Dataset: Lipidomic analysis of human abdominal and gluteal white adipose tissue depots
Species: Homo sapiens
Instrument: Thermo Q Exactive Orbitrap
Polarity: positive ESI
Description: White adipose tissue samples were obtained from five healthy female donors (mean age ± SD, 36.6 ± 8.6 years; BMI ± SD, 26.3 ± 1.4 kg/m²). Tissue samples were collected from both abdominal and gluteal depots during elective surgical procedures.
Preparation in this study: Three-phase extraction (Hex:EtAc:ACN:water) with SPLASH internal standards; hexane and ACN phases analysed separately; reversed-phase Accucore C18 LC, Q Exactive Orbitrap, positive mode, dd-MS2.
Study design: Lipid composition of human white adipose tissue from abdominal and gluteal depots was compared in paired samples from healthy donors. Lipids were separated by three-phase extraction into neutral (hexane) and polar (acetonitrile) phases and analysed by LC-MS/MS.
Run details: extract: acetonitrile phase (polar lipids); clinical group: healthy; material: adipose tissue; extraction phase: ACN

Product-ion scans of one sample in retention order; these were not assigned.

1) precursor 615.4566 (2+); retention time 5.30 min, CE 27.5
strong (>30%): 89.060 133.086 177.113
medium (5-30%): 85.102 87.045 96.963 97.102 102.068 117.091 124.081 131.071 149.118 221.139
weak (<5%): 90.064 107.071 111.117 121.123 131.107 134.089 155.099 175.097 265.165 343.132

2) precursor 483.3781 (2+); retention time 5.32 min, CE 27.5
strong (>30%): 89.060 133.086 177.113
medium (5-30%): 71.086 80.949 83.086 85.102 87.045 90.064 90.977 96.963 97.102 107.071 125.096 134.090 135.117 149.118 189.113 220.935 221.139 283.175 288.923 357.148 483.376
weak (<5%): 73.029 95.086 102.068 109.102 111.117 123.117 124.081 131.071 195.122 199.126 284.179 340.322

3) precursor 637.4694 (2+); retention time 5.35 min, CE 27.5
strong (>30%): 89.060 133.086 177.113 581.244
medium (5-30%): 96.963 97.102 102.068 117.091 124.081 131.071 149.117 155.099 221.139 393.087 525.182
weak (<5%): 107.071 111.117 175.097 199.126 265.165 283.175 327.202 337.024 469.118

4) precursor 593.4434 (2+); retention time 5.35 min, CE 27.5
strong (>30%): 89.060 133.086 177.113
medium (5-30%): 85.102 87.045 97.102 102.068 107.071 111.117 117.091 124.081 131.070 149.118 155.099 199.126 221.139
weak (<5%): 83.086 146.094 175.097 283.175

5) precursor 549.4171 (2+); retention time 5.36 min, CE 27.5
strong (>30%): 89.060 133.086 177.112
medium (5-30%): 80.055 83.086 85.102 87.045 97.102 102.068 107.071 117.092 124.081 135.117 149.118 155.099 221.139
weak (<5%): 81.071 96.962 96.965 107.086 109.102 111.117 119.086 121.123 131.071 145.101 173.133 175.097 199.126 199.148 239.149 283.176 327.202 549.412

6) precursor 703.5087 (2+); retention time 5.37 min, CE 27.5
strong (>30%): 133.086 177.113
medium (5-30%): 97.102 102.068 111.117 117.091 124.081 131.071 149.118 175.097 184.074 221.139 226.952 288.922 367.080
weak (<5%): 121.123 142.091 159.102 199.125 265.165 283.176

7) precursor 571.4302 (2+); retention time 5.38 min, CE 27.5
strong (>30%): 89.060 133.086 177.113
medium (5-30%): 80.055 83.086 85.102 87.045 97.102 102.068 107.071 117.092 131.071 149.118 221.139
weak (<5%): 111.117 121.123 124.081 134.090 155.099 164.921 199.126 265.165 283.176

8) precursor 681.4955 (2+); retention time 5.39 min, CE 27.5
strong (>30%): 133.086 177.112
medium (5-30%): 96.965 97.102 117.092 124.081 131.071 149.118 199.126 221.139
weak (<5%): 102.068 111.117 146.094 175.097 184.073 283.176 309.191

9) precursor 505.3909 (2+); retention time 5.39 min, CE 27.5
strong (>30%): 89.060 133.086 177.112
medium (5-30%): 71.086 73.029 85.102 87.045 96.963 97.102 102.068 102.092 107.071 117.091 135.117 149.118 164.921 216.923 232.908 300.896 340.322 379.235 385.179
weak (<5%): 73.066 80.055 80.949 83.086 99.117 123.117 131.071 146.094 155.099 159.063 175.097 221.139 253.046 505.388

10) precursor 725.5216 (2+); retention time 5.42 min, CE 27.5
strong (>30%): 133.086 177.113
medium (5-30%): 117.092 124.081 131.070 149.118 221.139 265.165 300.897 335.126 368.883 385.872 413.266 521.165
weak (<5%): 102.068 102.092 111.117 113.060 155.099 161.118 164.921 175.097 199.125 205.145 283.176 306.853 308.010 385.178 413.375 453.166 605.846 712.295 733.450 757.119 802.618 1150.633

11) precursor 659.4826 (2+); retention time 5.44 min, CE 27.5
strong (>30%): 133.086 177.113
medium (5-30%): 96.965 97.102 102.068 117.092 131.071 149.118 175.097 221.139
weak (<5%): 124.081 146.094 155.100 265.165 283.176

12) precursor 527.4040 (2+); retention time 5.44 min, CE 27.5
strong (>30%): 89.060 133.086 177.112
medium (5-30%): 73.066 80.055 85.102 87.045 102.068 102.092 107.071 117.092 124.081 131.071 149.118 155.099 164.921 221.139 275.008 306.852
weak (<5%): 73.029 83.086 90.064 91.076 96.965 97.102 99.118 111.117 121.123 134.090 146.094 175.097 199.126 283.175 327.201

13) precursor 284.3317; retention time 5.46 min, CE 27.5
strong (>30%): 284.331
medium (5-30%): 164.921
weak (<5%): 80.949 89.060

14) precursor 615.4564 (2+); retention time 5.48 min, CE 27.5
strong (>30%): 89.060 133.086 177.113
medium (5-30%): 85.102 87.045 97.102 102.068 107.071 117.092 124.081 131.071 149.118 221.139 283.175
weak (<5%): 111.117 121.123 134.090 146.094 155.099 175.097 199.126 239.149 265.165 343.132

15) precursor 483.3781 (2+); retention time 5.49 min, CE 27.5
strong (>30%): 89.060 113.000 133.086
medium (5-30%): 71.086 80.055 83.050 85.102 87.045 97.102 101.060 102.068 107.071 135.117 149.118 173.058 177.113 231.064 283.176 357.147
weak (<5%): 71.050 73.029 80.949 83.086 90.064 90.977 117.092 119.071 121.123 123.117 134.090 146.094 195.124 220.935 221.139 278.894 288.923

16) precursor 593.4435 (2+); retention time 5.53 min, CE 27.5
strong (>30%): 89.060 133.086 177.113
medium (5-30%): 83.086 85.102 87.045 97.102 102.068 107.071 117.092 124.081 131.071 149.118 155.099 221.139 283.176
weak (<5%): 96.962 111.117 134.090 146.094 199.126

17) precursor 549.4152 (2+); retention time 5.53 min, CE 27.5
strong (>30%): 89.060 133.086 133.102 177.112 549.411
medium (5-30%): 81.071 83.086 85.102 87.045 93.070 96.963 97.102 105.070 107.086 109.102 117.092 119.086 121.102 124.081 135.117 137.096 145.101 147.117 149.118 157.101 159.117 171.117 173.133 175.149 187.148 197.133 199.148 209.133 211.148 221.139 223.148

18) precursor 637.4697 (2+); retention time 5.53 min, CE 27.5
strong (>30%): 89.060 133.086 177.113 525.181 581.244
medium (5-30%): 96.965 97.102 117.092 124.081 131.071 149.118 221.139 337.024 393.087
weak (<5%): 102.068 107.071 111.117 113.060 121.123 146.094 155.099 159.102 164.921 175.097 199.126 469.117

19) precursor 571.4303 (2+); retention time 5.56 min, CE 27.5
strong (>30%): 89.060 133.086 177.113
medium (5-30%): 80.055 85.102 87.045 97.102 102.068 107.071 117.091 124.081 131.071 149.118 155.099 221.139
weak (<5%): 83.086 111.117 121.123 134.090 164.921 175.097 199.126 283.175

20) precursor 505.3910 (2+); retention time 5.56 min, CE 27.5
strong (>30%): 89.060 133.086 177.113
medium (5-30%): 71.086 73.029 73.066 80.055 85.102 87.045 96.962 97.102 102.068 102.092 107.071 117.092 124.081 149.118 164.921 216.923 221.139 226.952 232.908 300.896 340.322 341.325 347.178 348.182 379.234 404.243
weak (<5%): 80.949 107.967 111.117 123.117 158.964 199.126 385.179

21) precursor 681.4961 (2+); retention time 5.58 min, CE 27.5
strong (>30%): 133.086 177.113
medium (5-30%): 96.965 97.102 102.068 111.117 117.091 124.081 131.071 149.118 155.099 164.921 221.139
weak (<5%): 121.123 146.094 168.108 175.097 184.074 234.025 239.149 283.175 327.201 338.579 419.426 584.354 645.631 706.381 746.828 938.903 1053.155 1053.857 1150.204 1191.549

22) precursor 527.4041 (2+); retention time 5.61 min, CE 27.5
strong (>30%): 89.060 133.086 177.112
medium (5-30%): 80.055 85.102 87.045 97.102 102.068 107.071 117.091 124.081 131.070 149.118 164.921
weak (<5%): 73.029 73.066 83.086 102.092 121.123 134.090 146.094 155.099 199.126 221.139 283.175 306.852 327.202

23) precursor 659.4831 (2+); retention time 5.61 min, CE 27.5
strong (>30%): 133.086 177.113
medium (5-30%): 96.962 96.965 97.102 102.068 117.091 124.081 131.071 134.090 149.118 175.096 199.126 221.139 283.176
weak (<5%): 113.060 121.123 155.099 164.921 168.107 228.534 719.346 1201.445

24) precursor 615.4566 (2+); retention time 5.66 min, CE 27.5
strong (>30%): 89.060 133.086 177.112
medium (5-30%): 85.102 87.045 96.965 97.102 102.068 117.092 124.081 131.070 149.118 155.099 221.139 343.132
weak (<5%): 90.064 111.117 134.090 199.126 283.176

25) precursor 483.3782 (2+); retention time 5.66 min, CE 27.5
strong (>30%): 89.060 133.086 177.112
medium (5-30%): 71.086 73.066 80.949 83.086 85.102 87.045 90.977 96.964 97.102 102.068 107.071 125.096 134.090 135.117 149.118 220.935 239.149 283.176 288.922 357.147
weak (<5%): 73.029 80.055 90.064 99.117 107.086 117.091 121.102 123.117 124.081 164.921 175.097 221.139 483.373

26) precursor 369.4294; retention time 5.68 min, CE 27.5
strong (>30%): 327.079 369.429
medium (5-30%): 164.921 232.908
weak (<5%): 57.071 80.949 81.071 90.977 95.086 96.964 107.967 324.327

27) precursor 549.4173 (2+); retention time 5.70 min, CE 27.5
strong (>30%): 89.060 133.086 177.113
medium (5-30%): 83.086 85.102 87.045 95.086 97.102 102.068 107.071 117.092 121.102 124.081 131.071 133.102 135.117 137.096 145.101 149.118 173.133 221.139 283.175 549.412
weak (<5%): 81.071 96.963 107.086 109.102 111.117 119.086 121.123 147.117 155.099 157.102 159.117 175.097 199.126

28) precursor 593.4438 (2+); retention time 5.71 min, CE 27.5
strong (>30%): 89.060 133.086 177.113
medium (5-30%): 83.086 85.102 87.045 90.977 95.086 96.965 97.102 102.068 111.117 117.091 124.081 149.118 155.099 221.138 283.176 327.228 457.186
weak (<5%): 107.071 109.102 113.060 131.071 146.094 448.783 525.173 533.380

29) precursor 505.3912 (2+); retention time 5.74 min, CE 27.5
strong (>30%): 89.060 133.086 177.112
medium (5-30%): 71.086 73.066 80.055 85.102 87.045 96.965 97.102 102.068 102.092 107.071 117.091 124.081 131.071 149.118 155.099 164.921 199.126 216.923 221.139 232.908 300.896 348.181 404.243
weak (<5%): 73.029 80.949 83.086 90.977 121.123 135.117 283.176 327.202 341.325 385.179

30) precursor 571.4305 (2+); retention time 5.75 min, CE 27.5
strong (>30%): 89.060 133.086 177.113
medium (5-30%): 80.055 85.102 87.045 96.964 102.068 117.092 149.118 221.139
weak (<5%): 83.086 97.102 107.071 111.117 121.123 124.081 131.071 146.094 164.921 175.097 199.126 265.165 270.280 513.096

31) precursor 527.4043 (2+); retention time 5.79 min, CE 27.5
strong (>30%): 89.060 133.086 242.248 270.280
medium (5-30%): 85.102 87.045 88.076 149.118 164.921 177.113
weak (<5%): 73.066 102.068 107.071 117.092 124.081 131.071 221.139 306.853

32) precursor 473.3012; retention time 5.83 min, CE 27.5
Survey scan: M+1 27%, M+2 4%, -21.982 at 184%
strong (>30%): 221.019 473.302

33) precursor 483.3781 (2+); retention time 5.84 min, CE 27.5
strong (>30%): 89.060 133.086 177.113 199.037
medium (5-30%): 71.086 83.086 85.102 87.045 90.977 97.102 98.985 102.068 107.071 117.091 124.081 135.117 149.118 155.099 200.040 221.139 259.095 283.176 357.148
weak (<5%): 73.029 73.066 80.055 80.949 83.050 96.963 121.123 131.071 134.090 164.921 284.179 288.922

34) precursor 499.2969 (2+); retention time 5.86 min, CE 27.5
strong (>30%): 499.298
medium (5-30%): 90.977 158.964 164.921 199.037 201.041 216.123 226.952 247.015
weak (<5%): 81.070 83.050 84.081 96.964 98.985 123.117 159.065 200.040 202.045 202.108 217.127 242.248 284.185 284.683 285.185 291.194 294.879 307.073 362.866 371.163 391.744 392.246 431.170 485.286 540.325 559.354 699.405

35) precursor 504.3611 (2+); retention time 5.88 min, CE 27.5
strong (>30%): 102.092 123.117 202.108 232.908 300.896 340.322 347.178 403.241 407.235
medium (5-30%): 81.071 84.081 89.060 96.922 133.086 164.921 184.170 283.263 284.187 284.268 291.115 341.325 353.292 385.271 407.338 453.843 459.303 463.297 476.318 485.287 585.375 586.379 823.602
weak (<5%): 140.144 213.113 366.336 519.362

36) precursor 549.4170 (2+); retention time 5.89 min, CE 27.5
strong (>30%): 89.060 133.086 177.113
medium (5-30%): 80.055 81.071 83.086 85.102 87.045 95.086 96.963 97.102 102.068 107.071 107.086 109.102 111.117 117.091 119.086 121.102 121.123 131.071 133.101 135.117 137.097 145.101 146.094 147.117 149.118 149.133 155.099 159.117 173.133 175.149 199.149 221.139 549.413

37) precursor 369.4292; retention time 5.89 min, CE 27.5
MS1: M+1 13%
strong (>30%): 369.429
medium (5-30%): 164.921 327.079
weak (<5%): 57.071 69.071 80.949 90.977 95.086 96.965 107.967 123.117 232.908 324.326

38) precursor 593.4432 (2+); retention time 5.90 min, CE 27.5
strong (>30%): 89.060 133.086 177.113 473.302
medium (5-30%): 83.086 85.102 87.045 95.086 96.964 97.102 109.102 117.092 124.081 142.939 149.118 184.074 199.126 221.019 283.175
weak (<5%): 94.174 111.117 127.149 131.071 135.102 161.118 164.921 221.139 304.897 386.232 392.715 575.532 602.801 690.042 711.192 797.862 848.827

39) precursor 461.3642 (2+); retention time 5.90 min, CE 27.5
strong (>30%): 89.060 133.086
medium (5-30%): 65.870 65.872 71.086 73.066 80.949 83.086 85.102 87.045 96.963 102.068 107.071 120.988 121.101 135.117 149.118 177.112 191.180 222.880 292.118 293.121 327.202 348.181 349.184 408.239 461.362
weak (<5%): 107.086 117.091 124.081 131.071 164.921 221.139 239.149 283.175 409.241

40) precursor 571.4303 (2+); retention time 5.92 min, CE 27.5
strong (>30%): 89.060 133.086 177.112
medium (5-30%): 80.055 83.086 85.102 87.045 90.064 96.964 102.068 107.071 117.091 124.081 134.090 149.118 164.921 221.139 242.248 270.279 513.094 553.513
weak (<5%): 97.102 111.118 121.123 131.071 131.107 146.094 155.099 175.097 211.147 222.880 232.909 282.835 405.225 660.511 1034.817
